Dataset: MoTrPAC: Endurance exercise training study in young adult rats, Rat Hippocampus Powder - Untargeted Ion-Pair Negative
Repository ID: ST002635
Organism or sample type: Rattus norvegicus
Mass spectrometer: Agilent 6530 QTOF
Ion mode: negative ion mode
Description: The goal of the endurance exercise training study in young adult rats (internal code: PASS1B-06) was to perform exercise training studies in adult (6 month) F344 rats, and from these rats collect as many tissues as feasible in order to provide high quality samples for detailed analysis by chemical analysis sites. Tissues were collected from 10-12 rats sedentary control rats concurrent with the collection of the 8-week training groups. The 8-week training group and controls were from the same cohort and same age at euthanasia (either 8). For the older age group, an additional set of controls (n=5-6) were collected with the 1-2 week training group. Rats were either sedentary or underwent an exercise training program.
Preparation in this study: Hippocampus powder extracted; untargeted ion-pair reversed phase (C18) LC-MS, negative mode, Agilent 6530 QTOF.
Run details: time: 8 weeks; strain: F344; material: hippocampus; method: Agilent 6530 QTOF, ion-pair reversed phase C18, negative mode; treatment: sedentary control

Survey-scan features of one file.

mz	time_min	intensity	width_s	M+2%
961.015	14.25	1.0e3	16	-
945.017	14.25	1.0e3	6	-
939.017	14.25	1.0e3	10	-
1144.037	14.27	2.3e3	29	-
494.275	14.27	2.2e3	6	-
1113.029	14.27	2.0e3	15	-
468.281	14.27	1.9e3	33	-
1053.031	14.27	1.9e3	36	77
1138.050	14.27	1.8e3	8	-
1134.044	14.27	1.7e3	33	-
1118.028	14.27	1.7e3	39	-
1065.014	14.27	1.7e3	22	-
1151.031	14.27	1.6e3	26	-
231.939	14.27	1.6e3	13	-
1126.050	14.27	1.6e3	16	-
1004.032	14.27	1.6e3	20	-
1089.018	14.27	1.6e3	6	-
1058.023	14.27	1.6e3	33	-
1152.049	14.27	1.5e3	17	-
1024.043	14.27	1.5e3	14	-
1095.033	14.27	1.5e3	17	-
1050.045	14.27	1.5e3	15	-
1162.049	14.27	1.4e3	14	-
1130.054	14.27	1.4e3	25	-
1027.020	14.27	1.4e3	19	93
546.256	14.27	1.4e3	13	-
1122.049	14.27	1.4e3	20	-
1064.039	14.27	1.3e3	18	-
959.013	14.27	1.3e3	16	-
954.031	14.27	1.2e3	16	-
986.017	14.27	1.2e3	31	-
976.024	14.27	1.1e3	15	-
942.039	14.27	1.1e3	10	-
1000.031	14.27	1.1e3	13	-
598.336	14.28	2.5e3	5	-
1119.042	14.28	1.9e3	38	-
1102.034	14.28	1.8e3	22	-
1117.043	14.28	1.8e3	26	-
640.394	14.28	1.7e3	6	-
1082.044	14.28	1.7e3	13	-
1184.057	14.28	1.7e3	5	-
434.281	14.28	1.7e3	5	-
1078.043	14.28	1.7e3	21	-
1114.048	14.28	1.6e3	14	-
1067.024	14.28	1.6e3	41	-
1060.031	14.28	1.5e3	39	-
1052.038	14.28	1.5e3	14	-
1030.032	14.28	1.4e3	22	-
1056.045	14.28	1.4e3	9	-
1094.048	14.28	1.3e3	20	-
969.012	14.28	1.2e3	16	-
951.015	14.28	9.7e2	18	-
1137.027	14.30	2.1e3	30	-
1140.046	14.30	2.1e3	17	-
1185.030	14.30	2.0e3	18	-
1174.044	14.30	2.0e3	22	-
1141.024	14.30	1.9e3	24	-
1182.047	14.30	1.9e3	21	-
468.276	14.30	1.8e3	13	-
1098.028	14.30	1.8e3	27	-
1081.021	14.30	1.7e3	26	-
1074.039	14.30	1.7e3	20	-
1107.021	14.30	1.7e3	18	-
1088.035	14.30	1.7e3	20	88
1168.040	14.30	1.7e3	39	99
994.027	14.30	1.7e3	29	97
1086.033	14.30	1.7e3	38	-
1093.023	14.30	1.6e3	22	-
1016.028	14.30	1.6e3	18	-
1177.047	14.30	1.6e3	8	-
1077.015	14.30	1.5e3	17	-
1003.023	14.30	1.5e3	23	-
1062.032	14.30	1.4e3	31	-
1018.029	14.30	1.4e3	12	-
1010.038	14.30	1.4e3	19	-
990.023	14.30	1.4e3	27	-
1047.012	14.30	1.3e3	24	-
1005.017	14.30	1.3e3	19	-
405.297	14.30	1.3e3	12	-
978.026	14.30	1.2e3	8	-
940.003	14.30	1.1e3	13	-
972.029	14.30	1.1e3	13	-
968.039	14.30	1.0e3	10	-
545.272	14.30	1.0e3	10	-
1187.033	14.32	2.1e3	25	-
1155.023	14.32	2.0e3	31	80
1196.051	14.32	2.0e3	13	89
1193.022	14.32	1.9e3	24	-
1153.019	14.32	1.8e3	17	-
1135.029	14.32	1.8e3	15	-
1044.031	14.32	1.6e3	23	-
1116.024	14.32	1.6e3	44	-
1105.024	14.32	1.6e3	20	-
1147.037	14.32	1.6e3	20	-
407.257	14.32	1.5e3	6	-
1022.032	14.32	1.5e3	20	-
1081.045	14.32	1.5e3	9	-
1048.032	14.32	1.4e3	37	-
1095.017	14.32	1.4e3	15	-
1008.037	14.32	1.3e3	14	-
1000.018	14.32	1.2e3	30	-
1025.016	14.32	1.2e3	21	-
952.025	14.32	1.0e3	33	-
950.025	14.32	9.6e2	7	-
775.000	14.33	3.1e3	10	-
1063.130	14.33	2.7e3	4	-
1158.053	14.33	1.9e3	10	-
521.075	14.33	1.8e3	10	-
1122.033	14.33	1.7e3	26	-
1056.028	14.33	1.5e3	32	-
1035.017	14.33	1.5e3	28	-
1160.048	14.33	1.5e3	19	-
542.307	14.33	1.4e3	18	-
893.179	14.35	4.6e3	8	-
1096.333	14.35	3.5e3	7	-
758.551	14.35	3.3e3	5	-
722.457	14.35	2.8e3	6	-
1195.028	14.35	2.0e3	14	-
1181.309	14.35	1.8e3	7	-
98.955	14.35	1.8e3	7	-
1124.042	14.35	1.7e3	31	-
599.097	14.35	1.7e3	7	-
1043.012	14.35	1.2e3	10	-
1014.023	14.35	1.2e3	7	-
79.957	14.37	1.8e3	4	-
514.122	14.38	5.1e3	7	-
772.564	14.38	4.9e3	5	-
635.277	14.38	4.9e3	5	-
775.456	14.38	4.1e3	7	34
598.297	14.38	3.9e3	7	-
688.472	14.38	3.5e3	5	-
517.096	14.38	3.4e3	7	-
593.152	14.38	2.7e3	6	-
720.255	14.38	2.7e3	5	-
596.124	14.38	2.7e3	8	-
953.546	14.38	2.5e3	5	-
365.066	14.38	2.4e3	5	-
708.440	14.38	2.1e3	6	-
697.434	14.38	1.7e3	5	-
1161.038	14.38	1.7e3	28	-
1041.015	14.38	1.3e3	9	-
750.393	14.40	2.3e3	7	-
1146.035	14.40	2.0e3	42	-
1076.042	14.40	1.7e3	25	-
580.343	14.40	1.7e3	6	-
1138.030	14.40	1.6e3	26	-
1011.738	14.40	1.5e3	6	-
1099.022	14.40	1.5e3	27	-
1147.020	14.40	1.5e3	8	-
329.141	14.40	1.3e3	6	-
747.426	14.40	1.2e3	7	-
1135.014	14.40	1.2e3	7	-
962.013	14.40	1.2e3	23	-
980.151	14.40	1.1e3	12	-
684.076	14.40	1.1e3	7	-
1029.012	14.40	9.4e2	17	-
978.155	14.42	3.7e3	8	-
670.255	14.42	2.4e3	7	-
982.010	14.42	2.3e3	43	-
1106.036	14.42	2.1e3	33	-
1132.035	14.42	1.9e3	22	-
1064.025	14.42	1.8e3	21	-
379.149	14.42	1.8e3	6	-
755.232	14.42	1.8e3	7	-
1154.035	14.42	1.7e3	38	-
1069.024	14.42	1.7e3	22	-
519.301	14.42	1.6e3	9	-
1131.015	14.42	1.5e3	7	-
1063.009	14.42	1.4e3	21	-
992.016	14.42	1.3e3	18	-
1101.015	14.42	1.2e3	23	-
1045.012	14.42	1.2e3	12	-
914.018	14.42	1.1e3	12	-
1085.031	14.42	9.6e2	10	-
467.100	14.43	2.0e3	5	-
1108.029	14.43	1.9e3	27	81
1042.023	14.43	1.9e3	26	-
1160.029	14.43	1.8e3	11	-
1162.031	14.43	1.8e3	23	-
1066.027	14.43	1.6e3	40	-
1164.037	14.43	1.5e3	28	-
1178.036	14.43	1.5e3	11	-
581.345	14.43	1.4e3	8	-
1069.014	14.43	1.4e3	21	-
1082.021	14.43	1.3e3	30	-
998.022	14.43	1.2e3	30	-
469.276	14.43	1.2e3	23	-
461.151	14.43	9.8e2	7	-
382.124	14.45	4.8e3	9	-
801.971	14.45	4.3e3	5	-
475.310	14.45	2.5e3	5	-
540.293	14.45	2.2e3	7	-
494.310	14.45	2.0e3	6	-
1090.024	14.45	2.0e3	21	-
672.370	14.45	2.0e3	13	-
498.286	14.45	1.9e3	22	-
648.325	14.45	1.8e3	6	-
412.310	14.45	1.7e3	5	-
1148.031	14.45	1.7e3	19	-
1194.039	14.45	1.7e3	32	-
